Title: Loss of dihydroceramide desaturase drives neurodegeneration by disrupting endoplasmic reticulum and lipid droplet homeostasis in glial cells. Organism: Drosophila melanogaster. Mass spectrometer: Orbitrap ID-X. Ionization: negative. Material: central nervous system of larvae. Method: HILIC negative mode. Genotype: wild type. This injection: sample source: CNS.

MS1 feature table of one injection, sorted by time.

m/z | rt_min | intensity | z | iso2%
116.927 | 0.21 | 1.1e4 | - | -
99.926 | 0.21 | 9.3e3 | - | -
109.942 | 0.21 | 5.1e3 | - | -
117.019 | 0.21 | 4.4e3 | - | -
283.257 | 0.21 | 4.3e3 | - | -
214.937 | 0.21 | 3.9e3 | - | -
130.051 | 0.21 | 3.2e3 | - | -
141.030 | 0.21 | 3.0e3 | - | -
162.982 | 0.21 | 2.6e3 | - | -
146.024 | 0.21 | 2.4e3 | - | -
91.040 | 0.21 | 2.3e3 | - | -
94.030 | 0.21 | 2.0e3 | - | -
132.929 | 0.25 | 6.5e3 | - | -
125.035 | 0.25 | 4.3e3 | - | -
94.013 | 0.25 | 3.9e3 | - | -
102.020 | 0.25 | 3.2e3 | - | -
85.004 | 0.25 | 2.5e3 | - | -
119.035 | 0.25 | 1.8e3 | - | -
194.906 | 0.28 | 2.4e4 | - | -
114.936 | 0.28 | 2.4e4 | - | -
93.001 | 0.28 | 2.2e4 | 1 | -
128.034 | 0.28 | 5.7e3 | - | -
172.958 | 0.28 | 5.3e3 | - | -
120.057 | 0.28 | 4.1e3 | - | -
118.041 | 0.28 | 3.9e3 | - | -
127.051 | 0.28 | 3.1e3 | - | -
150.056 | 0.28 | 2.6e3 | - | -
146.966 | 0.28 | 2.5e3 | - | -
154.087 | 0.28 | 2.4e3 | - | -
112.040 | 0.28 | 2.4e3 | - | -
117.046 | 0.28 | 2.2e3 | - | -
200.953 | 0.28 | 2.0e3 | - | -
185.154 | 0.28 | 1.9e3 | - | -
170.997 | 0.31 | 5.1e3 | - | -
136.051 | 0.31 | 5.0e3 | - | -
93.000 | 0.31 | 4.7e3 | - | -
148.051 | 0.31 | 3.8e3 | - | -
195.906 | 0.31 | 3.8e3 | - | -
130.086 | 0.31 | 3.2e3 | - | -
181.052 | 0.31 | 3.2e3 | - | -
